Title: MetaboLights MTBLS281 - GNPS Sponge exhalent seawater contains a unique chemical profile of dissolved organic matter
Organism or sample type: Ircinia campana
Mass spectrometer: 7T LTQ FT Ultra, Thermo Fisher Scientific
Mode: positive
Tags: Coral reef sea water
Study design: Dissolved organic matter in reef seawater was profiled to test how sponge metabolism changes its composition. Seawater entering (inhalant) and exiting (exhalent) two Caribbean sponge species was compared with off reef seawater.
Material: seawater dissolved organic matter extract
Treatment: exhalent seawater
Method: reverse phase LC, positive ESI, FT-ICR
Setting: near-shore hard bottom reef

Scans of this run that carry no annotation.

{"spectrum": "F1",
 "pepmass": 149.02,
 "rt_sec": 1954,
 "msms": {"71.0017": 3, "81.0663": 3, "93.9367": 5, "95.0339": 4, "96.0307": 3, "106.9826": 32, "107.9588": 23, "109.0247": 9, "121.0735": 100, "122.0459": 53, "131.0353": 21, "132.0934": 13, "133.0263": 21, "134.0113": 5}}

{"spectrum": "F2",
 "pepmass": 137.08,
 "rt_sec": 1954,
 "msms": {"80.9170": 3, "94.9402": 100, "95.9628": 8, "97.0736": 4, "108.9504": 11, "109.9125": 24, "119.0402": 3, "119.9258": 15, "121.9552": 2}}

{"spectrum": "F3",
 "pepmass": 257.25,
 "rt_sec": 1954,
 "msms": {"88.8960": 6, "95.0412": 5, "97.0788": 6, "103.0598": 18, "105.0706": 6, "110.9428": 11, "132.0893": 5, "135.0012": 9, "149.0527": 7, "163.0524": 11, "166.9492": 7, "174.1742": 6, "175.0986": 16, "176.0198": 9, "179.0724": 5, "183.0585": 9, "185.1095": 5, "187.0876": 9, "188.2304": 9, "188.9530": 6, "197.1570": 14, "199.1791": 6, "200.9968": 4, "203.8770": 4, "211.0903": 39, "211.8120": 7, "214.0357": 20, "215.2342": 59, "216.0672": 34, "227.1968": 4, "229.0749": 100, "230.2167": 17, "239.0761": 49, "240.1891": 29, "242.2715": 7, "243.2594": 6}}

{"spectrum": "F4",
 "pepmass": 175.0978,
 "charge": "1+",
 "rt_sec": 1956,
 "msms": {"82.0388": 3, "95.0057": 3, "105.0152": 6, "106.8631": 16, "109.0919": 3, "110.9455": 2, "115.9531": 3, "119.0745": 17, "121.0963": 8, "129.0345": 3, "133.0769": 18, "133.9708": 100, "135.0820": 23, "145.1078": 6, "147.0462": 71, "147.9796": 62, "152.0415": 3, "157.0282": 31, "157.9849": 27, "160.1784": 12, "165.1956": 4}}

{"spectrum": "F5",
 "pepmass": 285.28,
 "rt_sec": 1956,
 "msms": {"89.0257": 16, "95.0313": 23, "117.1367": 13, "120.9479": 13, "122.8560": 10, "129.1468": 13, "131.1695": 25, "135.9389": 15, "142.9912": 22, "145.9654": 8, "153.0346": 12, "175.1704": 15, "175.9019": 14, "176.9206": 16, "187.0280": 10, "189.2101": 17, "197.9820": 14, "201.0749": 30, "203.1958": 8, "204.8984": 42, "212.9630": 20, "214.9567": 7, "219.1299": 6, "226.2378": 39, "229.0689": 15, "239.1532": 7, "240.1324": 18, "241.1364": 45, "243.0165": 56, "244.2671": 53, "249.0316": 10, "255.0410": 12, "257.1464": 42, "267.0180": 100, "268.2077": 35, "269.2910": 10}}

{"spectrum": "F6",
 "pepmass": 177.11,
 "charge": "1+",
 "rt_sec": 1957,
 "msms": {"83.1030": 6, "83.9483": 4, "94.9004": 5, "97.9923": 6, "121.1379": 30, "122.1525": 23, "123.0999": 11, "124.0244": 3, "128.9650": 9, "135.1740": 43, "136.1022": 100, "137.0760": 41, "149.0007": 68, "150.1118": 26, "156.9570": 4, "158.8078": 42, "160.1135": 16, "160.9492": 2, "162.1552": 8}}

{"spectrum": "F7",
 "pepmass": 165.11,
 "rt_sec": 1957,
 "msms": {"56.0159": 4, "82.8689": 2, "93.9916": 4, "98.1155": 2, "109.0291": 16, "119.0862": 5, "120.0037": 4, "120.9649": 4, "121.9525": 17, "122.9599": 21, "123.9492": 20, "135.0204": 4, "135.9763": 3, "137.0164": 100, "145.0776": 4, "147.1411": 34, "147.9889": 13}}

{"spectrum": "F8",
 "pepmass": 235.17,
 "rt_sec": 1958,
 "msms": {"111.9780": 2, "137.0098": 4, "147.1008": 5, "147.9580": 3, "148.9777": 3, "150.8922": 9, "162.9508": 5, "175.1013": 5, "177.0655": 3, "179.0593": 100, "189.1398": 12, "191.2051": 3, "194.0015": 4, "207.2222": 11, "208.0894": 6, "217.1902": 17, "220.0835": 5}}

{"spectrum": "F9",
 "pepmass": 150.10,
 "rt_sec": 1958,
 "msms": {"64.9546": 3, "79.0015": 3, "94.9884": 4, "107.0090": 19, "107.9457": 4, "108.9998": 37, "109.9260": 100, "117.1096": 2, "120.9497": 7, "122.0461": 50, "123.0068": 25, "132.0462": 4, "132.9595": 18, "134.0521": 3, "135.0342": 12}}

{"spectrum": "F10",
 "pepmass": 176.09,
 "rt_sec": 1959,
 "msms": {"82.0224": 100, "93.0289": 5, "95.1051": 16, "95.9460": 4, "107.9696": 5, "109.0241": 3, "118.1322": 3, "118.9489": 6, "122.1183": 7, "130.0370": 6, "131.1195": 3, "132.1153": 3, "133.1025": 16, "133.9824": 87, "135.0189": 74, "136.1263": 34, "139.9376": 8, "148.0595": 66, "148.9252": 84, "158.1075": 11, "159.0886": 22, "161.0725": 40}}

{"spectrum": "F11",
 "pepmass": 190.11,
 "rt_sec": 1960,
 "msms": {"83.1163": 3, "107.1269": 4, "108.1173": 3, "108.9374": 4, "111.0138": 13, "116.9033": 5, "119.0565": 12, "122.0840": 35, "129.0380": 10, "134.1538": 11, "134.9130": 5, "136.1255": 11, "145.1319": 11, "146.0631": 23, "147.1178": 5, "148.1637": 55, "149.0305": 100, "150.1252": 71, "161.1538": 22, "162.1147": 75, "163.1157": 66, "172.0239": 14, "173.0802": 73, "175.1106": 29}}

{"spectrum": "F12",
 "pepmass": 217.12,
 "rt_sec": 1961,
 "msms": {"85.0417": 3, "93.1051": 2, "95.0449": 2, "98.0416": 3, "109.9975": 5, "110.9580": 2, "132.9813": 20, "135.0030": 5, "137.0521": 3, "141.9467": 3, "142.8877": 2, "145.1898": 7, "149.0391": 8, "151.1178": 3, "157.0586": 13, "158.1594": 8, "159.0879": 12, "161.1053": 20, "170.0185": 8, "171.1613": 8, "172.2014": 3, "175.1950": 100, "176.0202": 28, "177.0905": 14, "188.0952": 5, "189.1223": 41, "190.2430": 25, "199.2158": 28, "200.1094": 18, "202.0497": 13}}
